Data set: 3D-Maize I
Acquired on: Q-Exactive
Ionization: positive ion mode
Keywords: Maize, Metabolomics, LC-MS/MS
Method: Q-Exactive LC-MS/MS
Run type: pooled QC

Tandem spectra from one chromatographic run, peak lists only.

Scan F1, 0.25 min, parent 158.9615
large [above 15% of base peak]: 120.0574 114.0915 99.0456
small [below 15%]: 114.0565 113.0609 102.0924 95.0615 93.0458 87.0455 86.0614 85.0297 79.0300

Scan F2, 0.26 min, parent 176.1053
large [above 15% of base peak]: 176.1056 161.0843 135.0793 134.0714 108.0684 95.0617 94.0538 88.0230 82.0531
small [below 15%]: 149.0244 120.0566 93.0454 87.0451 83.0614 83.0570

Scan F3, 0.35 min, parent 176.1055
large [above 15% of base peak]: 176.1058 135.0792 134.0730 108.0685 94.0541 88.0229 82.0532
small [below 15%]: 161.0839 136.0839 136.0648 95.0617 94.0304 87.0453 86.0248 83.0617

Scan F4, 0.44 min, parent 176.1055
large [above 15% of base peak]: 176.1055 135.0794 134.0729 108.0696 88.0229 82.0538
small [below 15%]: 161.0835 147.9657 95.0612 94.0537 93.9969 93.0459 87.0449

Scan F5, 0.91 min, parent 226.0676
large [above 15% of base peak]: 158.0812 90.9772
small [below 15%]: 220.9082 203.9395 186.9581 185.9309 183.7916 181.9533 163.9425 159.0869 128.9522 113.9649 95.0868 86.0610

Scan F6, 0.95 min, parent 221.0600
large [above 15% of base peak]: 221.0587 186.0899 185.0821
small [below 15%]: 187.0936 178.1224 169.0637 163.0391 159.0789 119.0491 108.0684 107.0608 90.9773

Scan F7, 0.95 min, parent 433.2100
large [above 15% of base peak]: 433.2064 217.1068 173.0809 155.0702 111.0456
small [below 15%]: 390.1899 389.1793 346.1666 345.1598 265.2299 261.1375 218.1130 199.0978 174.0857 156.0759 129.0563 127.0771 113.0609 101.0611 83.0867 83.0498

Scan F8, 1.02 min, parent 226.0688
large [above 15% of base peak]: 158.0811 90.9772
small [below 15%]: 226.0699 208.9454 203.9416 184.9714 181.9510 163.9424 159.0867 155.9764 146.9628 141.0677 135.9470 128.9515 113.9645 105.9363 94.9594 89.0612 86.0614

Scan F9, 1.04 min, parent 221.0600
large [above 15% of base peak]: 221.0586 186.0900
small [below 15%]: 187.0963 185.0823 178.1253 169.0652 163.0780 163.0413 135.0458 119.0495 108.0695 95.0866 91.0549 90.9771

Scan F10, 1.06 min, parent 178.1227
large [above 15% of base peak]: 178.1252 174.9853 155.9767 119.0493
small [below 15%]: 172.9548 159.9717 156.9770 149.9864 132.9709 128.9522 121.0659 120.0532 108.8749 98.9851 91.0556 88.0226 87.0457

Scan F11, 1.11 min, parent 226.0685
large [above 15% of base peak]: 158.0811 90.9780
small [below 15%]: 226.0719 220.9082 208.9463 203.9408 186.9582 184.9713 181.9535 163.9427 159.0865 128.9519 123.9469 87.0452 86.0613

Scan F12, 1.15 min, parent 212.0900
large [above 15% of base peak]: 212.0922 201.9254 165.0539 152.0695 144.0675 130.0879 113.9648 88.0771 86.0615 84.9608 83.0227
small [below 15%]: 93.9001

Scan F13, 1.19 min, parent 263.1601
large [above 15% of base peak]: 172.0967 158.0834 87.0455
small [below 15%]: 219.1772 218.1053 173.0839 159.0867 86.0612

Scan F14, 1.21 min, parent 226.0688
large [above 15% of base peak]: 158.0811 90.9772
small [below 15%]: 210.9244 203.9406 186.9572 184.9714 181.9525 163.9409 159.0865 128.9520 128.9428 113.9649 86.0615

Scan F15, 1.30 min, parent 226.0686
large [above 15% of base peak]: 158.0812 90.9771
small [below 15%]: 226.0703 220.9095 208.9460 203.9408 186.9574 184.9711 181.9534 163.9427 159.0866 159.0689 155.9757 146.9628 87.0453 86.0614 84.9006

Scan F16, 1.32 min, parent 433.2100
large [above 15% of base peak]: 433.2065 217.1105 173.0809 155.0702
small [below 15%]: 389.1804 261.1370 218.1128 199.0990 174.0856 156.0738 129.0562 127.0769 113.0611 111.0457 101.0609 90.9780 83.0866 83.0505

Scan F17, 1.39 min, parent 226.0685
large [above 15% of base peak]: 158.0811 90.9772
small [below 15%]: 226.0715 220.9091 209.1403 184.9712 181.9530 163.9421 159.0845 155.9761 135.0839 130.0879 113.9648 108.8651 103.0766 102.1310 95.1111 90.8765 86.0613 86.0566 84.9612

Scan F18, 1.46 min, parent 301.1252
large [above 15% of base peak]: 301.1256
small [below 15%]: 194.1532 87.0452 86.0980

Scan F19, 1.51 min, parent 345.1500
large [above 15% of base peak]: 345.1523
small [below 15%]: 155.0715 129.6332 117.4052 113.8031 87.0453

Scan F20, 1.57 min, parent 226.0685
large [above 15% of base peak]: 158.0812
small [below 15%]: 226.0715 208.9457 203.9405 184.9709 181.9540 163.9425 159.0847 146.9627 130.0874 128.9519 95.0867 90.9772 86.0614

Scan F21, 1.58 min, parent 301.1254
large [above 15% of base peak]: 301.1254 133.0876 89.0602
small [below 15%]: 283.1796 254.2266 247.0871 227.1856 172.0996 128.0273 90.0637 87.0451 77.9464

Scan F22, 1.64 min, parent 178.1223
large [above 15% of base peak]: 178.1252 119.0494
small [below 15%]: 174.9872 172.9547 155.9767 149.9851 146.9622 132.9706 132.9606 131.9757 128.9520 121.0666 120.0538 91.0556 88.0228

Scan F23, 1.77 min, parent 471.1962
large [above 15% of base peak]: 254.0999 172.0967 87.0446
small [below 15%]: 240.0866 237.8672 218.7590 186.1144 173.1030 158.0826 76.9507

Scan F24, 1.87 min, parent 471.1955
large [above 15% of base peak]: 254.0996 240.0856 172.0968 87.0446
small [below 15%]: 294.0532 255.1060 254.0748 246.0043 194.0818 186.1148 173.1025 158.0832 131.1262

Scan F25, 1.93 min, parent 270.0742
large [above 15% of base peak]: 266.9151 248.9050 238.9185 220.9081 210.9217 192.9107 188.0029 186.2237 174.9026 103.0763 95.0869 89.0608 84.9610
small [below 15%]: 160.0072 109.1030 87.0457

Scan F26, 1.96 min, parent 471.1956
large [above 15% of base peak]: 254.0998 240.0847 172.0968 87.0455
small [below 15%]: 304.7096 288.1798 255.1030 194.0818 186.1128 173.1006 158.0833 101.0609

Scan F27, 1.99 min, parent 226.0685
large [above 15% of base peak]: 158.0811 90.9772
small [below 15%]: 226.0714 209.1411 203.9416 186.9582 184.9722 181.9534 163.9426 159.0870 148.0750 146.9629 128.9520 123.9461 103.0760 95.0865 87.0452 86.0614 84.9607

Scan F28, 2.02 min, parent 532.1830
large [above 15% of base peak]: 301.0727 254.0995 172.0967 87.0446
small [below 15%]: 302.0755 255.1037 194.0788 186.1153 173.1027 146.0695 101.0610

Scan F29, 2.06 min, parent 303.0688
large [above 15% of base peak]: 253.8844 228.0239 227.0316 207.1308 172.0976 163.0625 147.0741 146.0708 133.9053 90.9777

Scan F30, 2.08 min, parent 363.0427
large [above 15% of base peak]: 363.0430 354.0666 353.0591 335.0544 226.0536 208.0422 149.0249
small [below 15%]: 323.0613 318.1006 317.0421 279.0956 199.0792 180.0466

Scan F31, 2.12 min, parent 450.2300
large [above 15% of base peak]: 434.2092 433.2063 173.0806 156.0760 155.0702
small [below 15%]: 389.1858 217.1081 148.8280 129.0556 127.0773 111.0455 100.9153 86.0615

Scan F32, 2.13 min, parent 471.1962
large [above 15% of base peak]: 254.1040 172.0968 87.0455
small [below 15%]: 455.2580 436.3707 403.9363 323.0160 270.0670 255.1054 240.0880 194.0804 186.1154 177.1137 173.1028 163.0748 158.0833 155.0714 133.0874 128.0079 111.0452 99.0450 89.0613 89.0564 86.0611

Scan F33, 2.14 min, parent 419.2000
large [above 15% of base peak]: 202.1069 87.0446
small [below 15%]: 359.1875 276.9238 203.1116 123.9697 106.0548

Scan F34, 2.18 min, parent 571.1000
large [above 15% of base peak]: 302.0753 301.0727 293.0135
small [below 15%]: 303.0710 295.0125 294.0206 226.0285 146.0703

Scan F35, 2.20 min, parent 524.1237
large [above 15% of base peak]: 254.0997 186.1125 172.0968 87.0446
small [below 15%]: 293.0137 255.1039 194.0787 187.1180 173.1005 172.0762 158.0834 101.0612 88.0483 86.0614

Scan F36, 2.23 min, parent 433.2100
large [above 15% of base peak]: 433.2067 217.1072 173.0807 155.0702
small [below 15%]: 390.1857 389.1812 345.1591 261.1359 220.9361 199.0988 174.0855 156.0759 129.0561 127.0771 112.0486 111.0456 101.0610 90.9781 89.0608 83.0506

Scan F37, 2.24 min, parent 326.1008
large [above 15% of base peak]: 326.1023 298.0711 270.0803
small [below 15%]: 299.0784 282.0803 254.7966 87.0453

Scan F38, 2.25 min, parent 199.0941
large [above 15% of base peak]: 199.0972 176.9719 158.9612 153.9581 146.9613 135.9453 128.9525 125.9612 125.0027 100.0761 88.9690
small [below 15%]: 194.9460 177.9585 176.0150 159.9703 158.0049 155.9767 149.9863 148.9792 131.9757 130.0876 116.1449 114.9731 113.9651 107.9520 106.9933 90.9489 86.0613

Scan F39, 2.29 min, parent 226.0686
large [above 15% of base peak]: 163.9401 158.0812 90.9771
small [below 15%]: 203.9406 186.9590 184.9705 181.9508 179.9579 159.0847 146.9626 141.9584 128.9519 117.9811 105.9358 103.0766 95.0868 87.0453 86.0613

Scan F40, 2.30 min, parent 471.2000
large [above 15% of base peak]: 254.0994 240.0874 186.1149 172.0967 87.0453
small [below 15%]: 466.4318 315.7317 300.0500 192.1313 158.0827 102.9441

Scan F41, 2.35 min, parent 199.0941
large [above 15% of base peak]: 199.0942 176.9744 158.9613 153.9580 148.9792 146.9633 135.9454 128.9508 125.9629 125.0027 100.0762 88.9692
small [below 15%]: 194.9449 177.9591 176.0159 158.0051 156.9848 155.9768 155.0218 150.9771 149.9862 139.0764 131.9760 114.9731 107.9515 106.9932 97.0087 90.9489

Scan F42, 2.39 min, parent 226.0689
large [above 15% of base peak]: 163.9406 158.0812 90.9772
small [below 15%]: 226.0716 208.9118 186.9575 181.9511 181.9394 163.0048 162.0095 161.9695 159.0862 158.9653 148.1852 146.9626 128.9520 126.8685 103.0763 90.9486 89.0608 87.0452 86.0613 84.9610 81.0709

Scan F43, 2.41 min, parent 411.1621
large [above 15% of base peak]: 411.1619
small [below 15%]: 280.0971 223.5304 114.5959 93.4597 78.0190

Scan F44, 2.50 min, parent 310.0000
large [above 15% of base peak]: 310.0023 156.0115 108.0446 92.0504
small [below 15%]: 282.0798 238.0891 234.9055

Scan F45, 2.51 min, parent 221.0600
large [above 15% of base peak]: 221.0588 186.0900 185.0822
small [below 15%]: 187.0936 170.0711 169.0633 159.0794 108.0685 107.0606

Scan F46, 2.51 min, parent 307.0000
large [above 15% of base peak]: 307.0024
small [below 15%]: 204.0449 156.0121 108.0453

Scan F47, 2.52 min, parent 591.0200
large [above 15% of base peak]: 308.9996 307.0024
small [below 15%]: 308.0059 306.9531 156.0132

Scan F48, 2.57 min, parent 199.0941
large [above 15% of base peak]: 199.0940 176.9744 158.9613 153.9560 146.9614 135.9453 128.9509 125.0027 100.0761 88.9690
small [below 15%]: 194.9453 177.9813 177.9576 176.0160 159.9709 158.0049 155.9745 149.9859 148.9789 131.9758 125.9612 116.1445 114.9721 107.9516 106.9933 101.0608 90.9490 83.0864

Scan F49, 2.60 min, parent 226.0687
large [above 15% of base peak]: 158.0811 90.9771
small [below 15%]: 186.9588 181.9510 179.9580 163.9427 159.0869 159.0750 128.9521 122.9782 119.9775 115.8386 113.9651 107.0871 95.0869 87.0451 86.0615 84.9608 81.0711

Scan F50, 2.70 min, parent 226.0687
large [above 15% of base peak]: 158.0811 90.9771
small [below 15%]: 213.1172 203.9401 186.9582 181.9512 163.9402 162.0099 159.0847 158.9651 146.9626 128.9522 123.9463 121.1028 113.9657 105.9360 87.0456 86.0614 84.9609

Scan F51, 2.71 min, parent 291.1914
large [above 15% of base peak]: 186.1125 172.0967 101.0601 87.0455
small [below 15%]: 269.0579 251.9763 250.9742 246.1359 196.0711 187.1185 173.1001 133.0434 130.0880 106.0158 102.0646 100.0773 86.0611 84.9825
